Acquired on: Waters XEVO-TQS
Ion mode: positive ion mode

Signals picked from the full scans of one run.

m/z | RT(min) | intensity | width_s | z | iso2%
686.435 | 1.14 | 2.9e7 | 8 | - | -
832.690 | 1.14 | 2.8e7 | 66 | - | -
832.306 | 1.14 | 2.7e7 | 11 | - | -
408.693 | 1.16 | 2.6e7 | 13 | - | -
362.666 | 1.18 | 3.0e7 | 41 | - | -
716.070 | 1.18 | 2.9e7 | 9 | - | -
715.942 | 1.20 | 3.2e7 | 26 | - | -
240.138 | 1.20 | 3.0e7 | 57 | - | -
716.006 | 1.20 | 2.7e7 | 7 | - | -
694.692 | 1.22 | 3.3e7 | 5 | - | -
239.882 | 1.31 | 2.6e7 | 6 | - | -
686.307 | 1.35 | 3.7e7 | 9 | - | -
759.851 | 1.35 | 3.5e7 | 10 | - | -
683.426 | 1.35 | 3.4e7 | 11 | - | -
609.625 | 1.37 | 7.1e7 | 13 | - | -
611.353 | 1.37 | 3.9e7 | 10 | - | -
831.858 | 1.37 | 3.3e7 | 10 | - | -
759.531 | 1.37 | 3.2e7 | 7 | - | -
759.275 | 1.37 | 3.2e7 | 10 | - | -
759.339 | 1.37 | 2.8e7 | 8 | - | -
536.141 | 1.37 | 2.8e7 | 5 | - | -
715.558 | 1.39 | 3.2e7 | 8 | - | -
453.374 | 1.41 | 1.3e8 | 7 | - | -
453.310 | 1.41 | 1.3e8 | 7 | - | -
453.246 | 1.41 | 1.3e8 | 8 | - | -
453.182 | 1.41 | 1.3e8 | 8 | - | -
453.118 | 1.41 | 1.3e8 | 8 | - | -
453.054 | 1.41 | 1.3e8 | 8 | - | -
452.990 | 1.41 | 1.3e8 | 8 | - | -
452.926 | 1.41 | 1.3e8 | 8 | - | -
452.862 | 1.41 | 1.3e8 | 8 | - | -
452.798 | 1.41 | 1.3e8 | 8 | - | -
452.734 | 1.41 | 1.3e8 | 7 | - | -
452.670 | 1.41 | 1.3e8 | 7 | - | -
452.606 | 1.41 | 1.3e8 | 7 | - | -
452.542 | 1.41 | 1.3e8 | 6 | - | -
453.438 | 1.41 | 1.2e8 | 7 | - | -
453.502 | 1.41 | 1.0e8 | 6 | - | -
415.158 | 1.41 | 8.4e7 | 6 | - | -
415.030 | 1.41 | 8.4e7 | 6 | - | -
415.094 | 1.41 | 8.1e7 | 6 | - | -
414.838 | 1.41 | 7.9e7 | 6 | - | -
414.966 | 1.41 | 7.9e7 | 6 | - | -
415.222 | 1.41 | 7.7e7 | 6 | - | -
414.902 | 1.41 | 7.7e7 | 6 | - | -
415.286 | 1.41 | 7.5e7 | 5 | - | -
452.478 | 1.41 | 7.5e7 | 5 | - | -
453.566 | 1.41 | 7.4e7 | 6 | - | -
414.774 | 1.41 | 7.3e7 | 5 | - | -
415.350 | 1.41 | 7.2e7 | 6 | - | -
454.078 | 1.41 | 6.7e7 | 5 | - | -
414.710 | 1.41 | 6.7e7 | 5 | - | -
453.630 | 1.41 | 6.6e7 | 5 | - | -
453.822 | 1.41 | 6.5e7 | 5 | - | -
453.886 | 1.41 | 6.5e7 | 5 | - | -
149.036 | 1.41 | 6.5e7 | 9 | - | -
454.014 | 1.41 | 6.4e7 | 5 | - | -
414.646 | 1.41 | 6.4e7 | 5 | - | -
453.950 | 1.41 | 6.3e7 | 5 | - | -
453.758 | 1.41 | 6.3e7 | 5 | - | -
149.164 | 1.41 | 6.3e7 | 6 | - | -
453.694 | 1.41 | 6.2e7 | 5 | - | -
148.972 | 1.41 | 6.2e7 | 9 | - | -
148.780 | 1.41 | 6.1e7 | 6 | - | -
148.844 | 1.41 | 6.0e7 | 5 | - | -
454.206 | 1.41 | 6.0e7 | 5 | - | -
148.716 | 1.41 | 5.8e7 | 6 | - | -
454.142 | 1.41 | 5.8e7 | 5 | - | -
148.908 | 1.41 | 5.6e7 | 9 | - | -
454.270 | 1.41 | 5.4e7 | 5 | - | -
149.100 | 1.41 | 5.3e7 | 9 | - | -
148.652 | 1.41 | 5.1e7 | 5 | - | -
712.486 | 1.41 | 3.0e7 | 6 | - | -
709.285 | 1.43 | 3.1e7 | 7 | - | -
715.494 | 1.45 | 3.5e7 | 8 | - | -
714.406 | 1.45 | 3.2e7 | 6 | - | -
459.775 | 1.49 | 5.1e7 | 6 | - | -
515.850 | 1.49 | 4.4e7 | 6 | - | -
487.685 | 1.50 | 4.8e7 | 48 | - | -
487.749 | 1.50 | 3.4e7 | 6 | - | -
240.074 | 1.52 | 5.6e7 | 8 | - | -
240.522 | 1.52 | 4.6e7 | 7 | - | -
239.754 | 1.52 | 3.2e7 | 6 | - | -
240.586 | 1.52 | 2.9e7 | 5 | - | -
326.241 | 1.52 | 2.6e7 | 5 | - | -
268.370 | 1.52 | 2.4e7 | 5 | - | -
305.756 | 1.52 | 2.4e7 | 5 | - | -
334.692 | 1.54 | 5.9e7 | 10 | - | -
240.202 | 1.54 | 5.7e7 | 9 | - | -
240.266 | 1.54 | 5.7e7 | 9 | - | -
240.394 | 1.54 | 5.6e7 | 9 | - | -
240.330 | 1.54 | 5.4e7 | 8 | - | -
362.666 | 1.54 | 5.3e7 | 11 | - | -
239.946 | 1.54 | 5.2e7 | 10 | - | -
240.010 | 1.54 | 5.1e7 | 9 | - | -
240.458 | 1.54 | 4.9e7 | 8 | - | -
239.882 | 1.54 | 4.6e7 | 8 | - | -
239.818 | 1.54 | 3.7e7 | 7 | - | -
334.756 | 1.54 | 3.5e7 | 6 | - | -
388.208 | 1.54 | 3.5e7 | 7 | - | -
362.730 | 1.54 | 3.4e7 | 7 | - | -
388.336 | 1.54 | 3.4e7 | 7 | - | -
388.400 | 1.54 | 3.4e7 | 6 | - | -
388.144 | 1.54 | 3.3e7 | 6 | - | -
388.080 | 1.54 | 3.3e7 | 6 | - | -
326.433 | 1.54 | 3.3e7 | 6 | - | -
388.016 | 1.54 | 3.3e7 | 5 | - | -
388.272 | 1.54 | 3.2e7 | 6 | - | -
388.528 | 1.54 | 3.2e7 | 5 | - | -
388.464 | 1.54 | 2.9e7 | 6 | - | -
387.952 | 1.54 | 2.9e7 | 6 | - | -
326.369 | 1.54 | 2.9e7 | 5 | - | -
346.342 | 1.54 | 2.7e7 | 5 | - | -
326.305 | 1.54 | 2.6e7 | 5 | - | -
346.214 | 1.54 | 2.6e7 | 6 | - | -
387.888 | 1.54 | 2.4e7 | 5 | - | -
359.594 | 1.54 | 2.4e7 | 5 | - | -
326.049 | 1.54 | 2.4e7 | 5 | - | -
346.278 | 1.54 | 2.4e7 | 6 | - | -
346.470 | 1.54 | 2.2e7 | 5 | - | -
346.406 | 1.54 | 2.2e7 | 5 | - | -
345.958 | 1.54 | 2.2e7 | 5 | - | -
240.138 | 1.56 | 5.4e7 | 10 | - | -
346.086 | 1.56 | 2.3e7 | 5 | - | -
346.022 | 1.56 | 2.3e7 | 5 | - | -
305.692 | 1.58 | 3.6e7 | 7 | - | -
453.950 | 1.60 | 2.6e7 | 8 | - | -
453.758 | 1.60 | 2.5e7 | 8 | - | -
453.886 | 1.60 | 2.3e7 | 8 | - | -
414.774 | 1.62 | 2.5e7 | 7 | - | -
454.206 | 1.62 | 2.1e7 | 8 | - | -
454.142 | 1.64 | 2.7e7 | 8 | - | -
229.254 | 1.66 | 2.6e7 | 6 | - | -
453.822 | 1.66 | 2.4e7 | 6 | - | -
414.838 | 1.66 | 2.3e7 | 6 | - | -
229.062 | 1.68 | 2.6e7 | 5 | - | -
229.318 | 1.68 | 2.6e7 | 5 | - | -
228.934 | 1.68 | 2.5e7 | 6 | - | -
228.870 | 1.68 | 2.5e7 | 5 | - | -
228.998 | 1.68 | 2.4e7 | 5 | - | -
229.126 | 1.69 | 2.9e7 | 5 | - | -
736.873 | 1.77 | 5.8e7 | 30 | - | -
736.617 | 1.77 | 5.2e7 | 26 | - | -
737.513 | 1.77 | 4.0e7 | 9 | - | -
737.001 | 1.79 | 6.3e7 | 16 | - | -
737.193 | 1.79 | 5.6e7 | 21 | - | -
736.680 | 1.79 | 5.2e7 | 51 | - | -
736.553 | 1.79 | 4.6e7 | 13 | - | -
737.321 | 1.79 | 4.5e7 | 15 | - | -
737.897 | 1.79 | 4.0e7 | 10 | - | -
737.961 | 1.79 | 4.0e7 | 8 | - | -
737.449 | 1.79 | 4.0e7 | 14 | - | -
737.833 | 1.79 | 4.0e7 | 10 | - | -
832.114 | 1.79 | 3.8e7 | 123 | - | -
738.153 | 1.79 | 3.7e7 | 10 | - | -
737.641 | 1.79 | 3.7e7 | 9 | - | -
738.217 | 1.79 | 3.6e7 | 7 | - | -
832.754 | 1.79 | 3.0e7 | 61 | - | -
832.690 | 1.79 | 2.9e7 | 38 | - | -
832.434 | 1.79 | 2.8e7 | 34 | - | -
833.970 | 1.79 | 2.8e7 | 24 | - | -
833.778 | 1.79 | 2.7e7 | 13 | - | -
833.522 | 1.79 | 2.7e7 | 13 | - | -
327.394 | 1.79 | 2.7e7 | 22 | - | -
833.586 | 1.79 | 2.5e7 | 10 | - | -
831.986 | 1.81 | 4.2e7 | 375 | - | -
831.858 | 1.81 | 4.1e7 | 123 | - | -
831.922 | 1.81 | 3.8e7 | 126 | - | -
831.794 | 1.81 | 3.7e7 | 125 | - | -
832.818 | 1.81 | 3.4e7 | 56 | - | -
833.074 | 1.81 | 3.1e7 | 55 | - | -
832.626 | 1.81 | 3.1e7 | 39 | - | -
833.202 | 1.81 | 3.1e7 | 10 | - | -
833.010 | 1.81 | 3.0e7 | 33 | - | -
832.882 | 1.81 | 3.0e7 | 56 | - | -
832.498 | 1.81 | 2.8e7 | 51 | - | -
834.034 | 1.81 | 2.7e7 | 9 | - | -
832.370 | 1.81 | 2.7e7 | 13 | - | -
833.906 | 1.81 | 2.5e7 | 18 | - | -
834.098 | 1.81 | 2.5e7 | 8 | - | -
760.363 | 1.81 | 2.4e7 | 11 | - | -
833.714 | 1.81 | 2.4e7 | 19 | - | -
833.458 | 1.81 | 2.4e7 | 14 | - | -
736.937 | 1.83 | 6.7e7 | 19 | - | -
737.065 | 1.83 | 6.3e7 | 16 | - | -
737.129 | 1.83 | 6.1e7 | 17 | - | -
736.809 | 1.83 | 5.9e7 | 17 | - | -
737.257 | 1.83 | 5.6e7 | 23 | - | -
737.385 | 1.83 | 4.3e7 | 14 | - | -
738.089 | 1.83 | 4.2e7 | 9 | - | -
737.705 | 1.83 | 4.1e7 | 8 | - | -
737.769 | 1.83 | 4.0e7 | 10 | - | -
738.025 | 1.83 | 3.8e7 | 8 | - | -
736.488 | 1.83 | 3.7e7 | 9 | - | -
408.757 | 1.83 | 3.4e7 | 89 | - | -
738.281 | 1.83 | 3.2e7 | 6 | - | -
832.242 | 1.83 | 3.2e7 | 32 | - | -
832.306 | 1.83 | 3.0e7 | 30 | - | -
712.550 | 1.83 | 2.9e7 | 27 | - | -
831.538 | 1.83 | 2.8e7 | 21 | - | -
833.842 | 1.83 | 2.8e7 | 19 | - | -
833.650 | 1.83 | 2.4e7 | 14 | - | -
833.266 | 1.83 | 2.3e7 | 9 | - | -
736.745 | 1.85 | 5.8e7 | 22 | - | -
737.577 | 1.85 | 4.0e7 | 8 | - | -
832.946 | 1.85 | 3.5e7 | 63 | - | -
409.461 | 1.85 | 3.2e7 | 29 | - | -
831.602 | 1.85 | 3.0e7 | 56 | - | -
686.435 | 1.85 | 2.9e7 | 23 | - | -
612.313 | 1.85 | 2.7e7 | 21 | - | -
536.077 | 1.87 | 2.7e7 | 13 | - | -
409.397 | 1.92 | 3.6e7 | 119 | - | -
716.006 | 1.94 | 3.2e7 | 30 | - | -
692.323 | 1.94 | 3.1e7 | 33 | - | -
715.494 | 1.96 | 3.5e7 | 81 | - | -
715.814 | 1.96 | 3.2e7 | 49 | - | -
515.850 | 1.96 | 2.9e7 | 29 | - | -
716.134 | 1.96 | 2.8e7 | 13 | - | -
715.430 | 1.98 | 3.6e7 | 104 | - | -
715.750 | 1.98 | 3.4e7 | 42 | - | -
715.686 | 1.98 | 3.2e7 | 42 | - | -
459.775 | 1.98 | 2.6e7 | 8 | - | -
609.433 | 2.00 | 2.9e7 | 16 | - | -
137.064 | 2.02 | 3.8e7 | 8 | - | -
487.685 | 2.02 | 3.2e7 | 59 | - | -
694.692 | 2.02 | 2.9e7 | 21 | - | -
694.756 | 2.02 | 2.6e7 | 21 | - | -
137.128 | 2.04 | 3.6e7 | 8 | - | -
136.936 | 2.04 | 3.5e7 | 7 | - | -
137.192 | 2.04 | 3.4e7 | 7 | - | -
136.872 | 2.04 | 3.4e7 | 7 | - | -
715.622 | 2.04 | 3.2e7 | 49 | - | -
136.744 | 2.04 | 3.1e7 | 6 | - | -
715.878 | 2.04 | 3.1e7 | 50 | - | -
832.370 | 2.04 | 2.7e7 | 9 | - | -
137.000 | 2.06 | 3.6e7 | 7 | - | -
136.808 | 2.06 | 3.4e7 | 5 | - | -
136.680 | 2.06 | 2.9e7 | 6 | - | -
760.299 | 2.06 | 2.9e7 | 25 | - | -
714.406 | 2.08 | 3.2e7 | 72 | - | -
694.628 | 2.08 | 3.1e7 | 58 | - | -
288.087 | 2.11 | 4.1e7 | 9 | - | -
288.151 | 2.11 | 3.7e7 | 9 | - | -
288.279 | 2.11 | 3.6e7 | 10 | - | -
715.558 | 2.11 | 3.2e7 | 78 | - | -
715.942 | 2.11 | 2.9e7 | 33 | - | -
288.343 | 2.13 | 4.2e7 | 13 | - | -
288.215 | 2.13 | 4.1e7 | 10 | - | -
287.959 | 2.13 | 3.8e7 | 8 | - | -
288.407 | 2.13 | 3.7e7 | 9 | - | -
288.471 | 2.13 | 3.6e7 | 7 | - | -
362.666 | 2.23 | 2.9e7 | 21 | - | -
535.949 | 2.32 | 2.7e7 | 43 | - | -
408.693 | 2.34 | 2.8e7 | 11 | - | -
686.435 | 2.34 | 2.8e7 | 22 | - | -
712.550 | 2.34 | 2.6e7 | 9 | - | -
833.010 | 2.40 | 2.9e7 | 14 | - | -
692.323 | 2.44 | 3.2e7 | 27 | - | -
686.371 | 2.44 | 3.1e7 | 57 | - | -
409.461 | 2.44 | 2.6e7 | 13 | - | -
515.850 | 2.46 | 2.8e7 | 6 | - | -
536.013 | 2.47 | 2.5e7 | 7 | - | -
832.690 | 2.49 | 2.7e7 | 11 | - | -
716.006 | 2.49 | 2.6e7 | 8 | - | -
832.626 | 2.53 | 2.8e7 | 13 | - | -
760.171 | 2.55 | 3.5e7 | 371 | - | -
759.403 | 2.57 | 3.3e7 | 62 | - | -
261.136 | 2.63 | 5.7e7 | 9 | - | -
261.200 | 2.63 | 5.2e7 | 9 | - | -
261.264 | 2.63 | 5.0e7 | 7 | - | -
202.110 | 2.63 | 4.5e7 | 7 | - | -
201.854 | 2.63 | 4.5e7 | 7 | - | -
261.008 | 2.65 | 5.7e7 | 8 | - | -
260.880 | 2.65 | 5.7e7 | 9 | - | -
260.944 | 2.65 | 5.5e7 | 9 | - | -
261.072 | 2.65 | 5.2e7 | 9 | - | -
260.752 | 2.65 | 5.0e7 | 7 | - | -
260.816 | 2.65 | 4.9e7 | 7 | - | -
201.982 | 2.65 | 4.8e7 | 7 | - | -
202.046 | 2.65 | 4.7e7 | 7 | - | -
261.328 | 2.65 | 4.6e7 | 8 | - | -
202.174 | 2.65 | 4.5e7 | 7 | - | -
201.918 | 2.65 | 4.5e7 | 7 | - | -
261.392 | 2.65 | 4.4e7 | 7 | - | -
201.790 | 2.65 | 4.2e7 | 6 | - | -
201.726 | 2.65 | 4.0e7 | 6 | - | -
260.688 | 2.65 | 3.9e7 | 7 | - | -
202.302 | 2.65 | 3.8e7 | 6 | - | -
832.562 | 2.70 | 2.9e7 | 9 | - | -
536.077 | 2.70 | 2.8e7 | 8 | - | -
737.129 | 2.74 | 3.0e7 | 31 | - | -
240.330 | 2.76 | 3.5e7 | 32 | - | -
760.299 | 2.80 | 3.1e7 | 15 | - | -
240.394 | 2.82 | 3.2e7 | 21 | - | -
239.818 | 2.82 | 3.0e7 | 9 | - | -
694.692 | 2.82 | 2.7e7 | 21 | - | -
240.074 | 2.84 | 3.6e7 | 63 | - | -
239.882 | 2.84 | 3.2e7 | 13 | - | -
609.433 | 2.84 | 2.9e7 | 27 | - | -
240.266 | 2.86 | 3.7e7 | 69 | - | -
240.202 | 2.86 | 3.7e7 | 48 | - | -
240.010 | 2.86 | 3.7e7 | 26 | - | -
239.946 | 2.86 | 3.4e7 | 18 | - | -
715.686 | 2.86 | 3.1e7 | 26 | - | -
535.885 | 2.86 | 3.1e7 | 23 | - | -
760.363 | 2.86 | 2.8e7 | 10 | - | -
715.814 | 2.86 | 2.7e7 | 14 | - | -
694.756 | 2.87 | 2.7e7 | 7 | - | -
715.942 | 2.89 | 2.8e7 | 19 | - | -
715.622 | 2.89 | 2.8e7 | 19 | - | -
535.821 | 2.93 | 2.9e7 | 7 | - | -
715.750 | 2.95 | 2.8e7 | 22 | - | -
833.010 | 2.95 | 2.8e7 | 26 | - | -
515.850 | 2.97 | 2.8e7 | 23 | - | -
692.323 | 3.01 | 3.2e7 | 24 | - | -
487.685 | 3.01 | 2.9e7 | 14 | - | -
832.434 | 3.03 | 2.7e7 | 13 | - | -
536.077 | 3.07 | 2.7e7 | 15 | - | -
686.371 | 3.10 | 3.0e7 | 34 | - | -
832.882 | 3.10 | 2.9e7 | 24 | - | -
831.602 | 3.18 | 2.8e7 | 14 | - | -
752.874 | 3.22 | 4.1e7 | 10 | - | -
515.850 | 3.22 | 2.9e7 | 22 | - | -
752.810 | 3.24 | 4.0e7 | 10 | - | -
752.042 | 3.26 | 8.4e7 | 15 | - | -
752.170 | 3.26 | 7.7e7 | 15 | - | -
752.234 | 3.26 | 6.8e7 | 15 | - | -
752.298 | 3.26 | 5.9e7 | 16 | - | -
752.362 | 3.26 | 5.2e7 | 13 | - | -
752.490 | 3.26 | 4.5e7 | 10 | - | -
752.618 | 3.26 | 4.4e7 | 9 | - | -
752.746 | 3.26 | 4.1e7 | 10 | - | -
752.554 | 3.26 | 4.1e7 | 10 | - | -
752.682 | 3.26 | 3.9e7 | 11 | - | -
751.914 | 3.27 | 8.0e7 | 17 | - | -
751.786 | 3.27 | 7.9e7 | 16 | - | -
751.978 | 3.27 | 7.8e7 | 16 | - | -
751.850 | 3.27 | 7.3e7 | 17 | - | -
752.106 | 3.27 | 7.3e7 | 17 | - | -
751.722 | 3.27 | 7.2e7 | 16 | - | -
751.658 | 3.27 | 7.1e7 | 15 | - | -
751.594 | 3.27 | 6.8e7 | 16 | - | -
751.530 | 3.27 | 5.7e7 | 15 | - | -
752.426 | 3.27 | 4.9e7 | 13 | - | -
709.285 | 3.27 | 4.8e7 | 121 | - | -
751.466 | 3.27 | 4.1e7 | 10 | - | -
753.066 | 3.27 | 3.8e7 | 10 | - | -
752.938 | 3.27 | 3.7e7 | 11 | - | -
753.002 | 3.27 | 3.7e7 | 10 | - | -
753.130 | 3.27 | 3.4e7 | 6 | - | -
753.194 | 3.27 | 3.2e7 | 7 | - | -
239.946 | 3.27 | 3.0e7 | 11 | - | -
736.745 | 3.33 | 2.8e7 | 7 | - | -
734.312 | 3.41 | 3.3e7 | 19 | - | -
459.775 | 3.41 | 2.9e7 | 9 | - | -
715.494 | 3.41 | 2.9e7 | 9 | - | -
240.394 | 3.45 | 2.7e7 | 5 | - | -
408.757 | 3.47 | 3.1e7 | 11 | - | -
832.946 | 3.50 | 3.3e7 | 19 | - | -
833.010 | 3.50 | 3.3e7 | 13 | - | -
759.211 | 3.52 | 4.0e7 | 379 | - | -
759.659 | 3.52 | 4.0e7 | 393 | - | -
831.730 | 3.52 | 3.9e7 | 120 | - | -
760.107 | 3.52 | 3.8e7 | 398 | - | -
694.564 | 3.52 | 3.6e7 | 119 | - | -
327.330 | 3.52 | 3.6e7 | 131 | - | -
832.882 | 3.52 | 3.5e7 | 21 | - | -
692.323 | 3.52 | 3.2e7 | 19 | - | -
694.628 | 3.52 | 3.2e7 | 49 | - | -
832.690 | 3.52 | 3.1e7 | 13 | - | -
833.074 | 3.52 | 3.0e7 | 8 | - | -
174.837 | 3.54 | 4.0e7 | 6 | - | -
174.773 | 3.54 | 4.0e7 | 5 | - | -
174.965 | 3.54 | 3.8e7 | 5 | - | -
174.901 | 3.54 | 3.6e7 | 6 | - | -
712.486 | 3.54 | 3.6e7 | 119 | - | -
759.339 | 3.54 | 3.6e7 | 367 | - | -
831.666 | 3.54 | 3.4e7 | 120 | - | -
832.178 | 3.54 | 3.4e7 | 120 | - | -
686.371 | 3.56 | 3.9e7 | 121 | - | -
759.979 | 3.56 | 3.9e7 | 370 | - | -
240.202 | 3.56 | 3.3e7 | 10 | - | -
832.626 | 3.56 | 3.2e7 | 8 | - | -
832.818 | 3.56 | 3.1e7 | 16 | - | -
362.666 | 3.56 | 2.9e7 | 14 | - | -
212.929 | 3.58 | 4.4e7 | 9 | - | -
212.737 | 3.58 | 4.4e7 | 9 | - | -
212.673 | 3.58 | 4.3e7 | 8 | - | -
213.057 | 3.58 | 4.2e7 | 6 | - | -
536.333 | 3.58 | 3.6e7 | 17 | - | -
536.141 | 3.60 | 4.8e7 | 45 | - | -
212.801 | 3.60 | 4.5e7 | 10 | - | -
212.545 | 3.60 | 4.3e7 | 7 | - | -
212.481 | 3.60 | 4.3e7 | 7 | - | -
535.629 | 3.60 | 4.2e7 | 32 | - | -
212.993 | 3.60 | 4.2e7 | 9 | - | -
212.865 | 3.60 | 4.1e7 | 7 | - | -
212.609 | 3.60 | 4.1e7 | 9 | - | -
759.531 | 3.60 | 3.8e7 | 372 | - | -
611.353 | 3.62 | 5.7e7 | 370 | - | -
